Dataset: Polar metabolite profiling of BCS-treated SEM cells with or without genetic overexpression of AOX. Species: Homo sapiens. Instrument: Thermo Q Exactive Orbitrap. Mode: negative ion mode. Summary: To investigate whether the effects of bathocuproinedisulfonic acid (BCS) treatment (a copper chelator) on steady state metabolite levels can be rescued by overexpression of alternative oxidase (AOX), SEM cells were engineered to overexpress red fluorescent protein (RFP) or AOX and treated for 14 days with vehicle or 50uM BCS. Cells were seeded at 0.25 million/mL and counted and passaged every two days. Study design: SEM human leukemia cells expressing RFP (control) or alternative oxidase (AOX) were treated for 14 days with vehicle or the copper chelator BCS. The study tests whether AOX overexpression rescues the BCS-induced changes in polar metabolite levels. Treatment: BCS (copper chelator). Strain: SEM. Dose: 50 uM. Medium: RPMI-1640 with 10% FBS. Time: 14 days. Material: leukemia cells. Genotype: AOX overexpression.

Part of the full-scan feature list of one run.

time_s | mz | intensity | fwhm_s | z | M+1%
295 | 88.106 | 1.6e6 | 9 | - | -
296 | 307.022 | 1.8e6 | 10 | - | -
297 | 199.010 | 1.2e7 | 104 | - | -
297 | 244.973 | 6.2e6 | 91 | - | -
297 | 394.759 | 3.8e6 | 5 | - | -
297 | 108.003 | 2.7e6 | 18 | - | -
297 | 154.993 | 1.4e6 | 6 | - | -
297 | 151.994 | 1.4e6 | 10 | - | -
298 | 257.959 | 7.0e6 | 16 | - | -
298 | 275.979 | 4.3e7 | 107 | - | -
298 | 273.976 | 4.3e7 | 107 | - | -
298 | 303.974 | 3.5e7 | 104 | - | -
298 | 394.944 | 1.6e7 | 9 | - | -
298 | 151.981 | 6.7e6 | 54 | - | -
298 | 394.999 | 5.4e6 | 28 | - | -
298 | 395.178 | 3.3e6 | 7 | - | -
298 | 306.967 | 3.1e6 | 7 | - | -
298 | 138.991 | 2.5e6 | 6 | - | -
298 | 212.984 | 2.3e6 | 92 | - | -
298 | 112.987 | 1.8e6 | 23 | - | -
298 | 205.974 | 1.5e6 | 6 | - | -
300 | 257.981 | 2.1e9 | 108 | - | -
300 | 231.982 | 1.8e7 | 104 | - | -
300 | 139.989 | 1.7e7 | 6 | - | -
300 | 176.984 | 1.6e6 | 6 | - | -
300 | 352.981 | 1.5e6 | 15 | - | -
301 | 122.991 | 3.9e7 | 82 | - | -
301 | 352.970 | 9.2e6 | 92 | - | -
301 | 243.986 | 1.7e6 | 16 | - | -
301 | 228.008 | 1.5e6 | 15 | - | -
302 | 170.995 | 9.3e6 | 110 | - | -
302 | 304.977 | 5.7e6 | 101 | - | -
302 | 154.963 | 3.8e6 | 42 | - | -
304 | 394.755 | 3.8e6 | 3 | - | -
304 | 213.991 | 1.1e7 | 105 | - | -
304 | 123.994 | 3.2e6 | 40 | - | -
304 | 134.007 | 2.5e6 | 44 | - | -
304 | 88.106 | 2.0e6 | 18 | - | -
305 | 228.978 | 3.3e6 | 50 | - | -
305 | 350.975 | 7.8e7 | 107 | - | -
305 | 138.020 | 2.7e7 | 104 | - | -
305 | 230.990 | 2.5e7 | 101 | - | -
305 | 260.987 | 1.8e7 | 108 | - | -
305 | 172.022 | 6.8e6 | 103 | - | -
305 | 398.957 | 5.4e6 | 77 | - | -
305 | 201.992 | 3.3e6 | 100 | - | -
305 | 169.995 | 1.7e6 | 10 | - | -
305 | 278.983 | 1.6e6 | 22 | - | -
305 | 229.016 | 1.4e6 | 4 | - | -
307 | 257.945 | 2.3e6 | 8 | - | -
307 | 231.990 | 2.0e7 | 103 | - | -
307 | 140.982 | 1.4e7 | 62 | - | -
307 | 87.996 | 4.9e6 | 6 | - | -
307 | 257.876 | 3.0e6 | 4 | - | -
307 | 261.973 | 2.9e6 | 9 | - | -
307 | 106.996 | 2.9e6 | 9 | - | -
307 | 139.985 | 2.5e6 | 63 | - | -
307 | 212.017 | 2.4e6 | 12 | - | -
307 | 168.045 | 1.7e6 | 22 | - | -
307 | 214.995 | 1.6e6 | 7 | - | -
307 | 138.968 | 1.5e6 | 7 | - | -
307 | 108.003 | 1.5e6 | 10 | - | -
308 | 395.008 | 8.6e6 | 63 | - | -
308 | 153.988 | 2.1e6 | 23 | - | -
308 | 258.097 | 2.0e6 | 6 | - | -
310 | 138.988 | 4.1e6 | 6 | - | -
310 | 94.996 | 3.7e6 | 48 | - | -
310 | 154.996 | 1.8e6 | 23 | - | -
311 | 394.741 | 1.4e6 | 5 | - | -
311 | 110.991 | 2.7e7 | 20 | - | -
311 | 257.995 | 1.4e7 | 110 | - | -
311 | 217.986 | 6.2e6 | 103 | - | -
311 | 232.985 | 2.6e6 | 12 | - | -
311 | 139.023 | 2.1e6 | 37 | - | -
312 | 258.003 | 3.5e6 | 3 | - | -
313 | 257.963 | 6.3e6 | 101 | - | -
313 | 204.979 | 5.3e6 | 97 | - | -
313 | 275.972 | 4.5e6 | 91 | - | -
314 | 395.019 | 1.1e7 | 32 | - | -
314 | 307.022 | 2.0e6 | 18 | - | -
314 | 351.978 | 1.2e7 | 107 | - | -
314 | 309.984 | 5.4e6 | 83 | - | -
316 | 139.989 | 1.9e7 | 16 | - | -
316 | 174.002 | 2.9e6 | 54 | - | -
317 | 792.939 | 9.3e7 | 64 | 1 | 29
317 | 87.885 | 1.9e7 | 15 | - | -
317 | 87.996 | 5.9e6 | 31 | - | -
317 | 87.883 | 5.2e6 | 15 | - | -
317 | 395.178 | 4.6e6 | 9 | - | -
317 | 258.089 | 4.5e6 | 3 | - | -
317 | 185.969 | 4.1e6 | 116 | - | -
317 | 791.017 | 3.0e6 | 16 | - | -
317 | 790.866 | 2.8e6 | 9 | - | -
317 | 88.106 | 2.4e6 | 28 | - | -
317 | 153.988 | 2.3e6 | 7 | - | -
317 | 111.994 | 2.2e6 | 16 | - | -
317 | 260.969 | 2.0e6 | 6 | - | -
317 | 206.990 | 1.5e6 | 18 | - | -
318 | 394.881 | 2.0e6 | 23 | - | -
319 | 106.996 | 2.7e6 | 12 | - | -
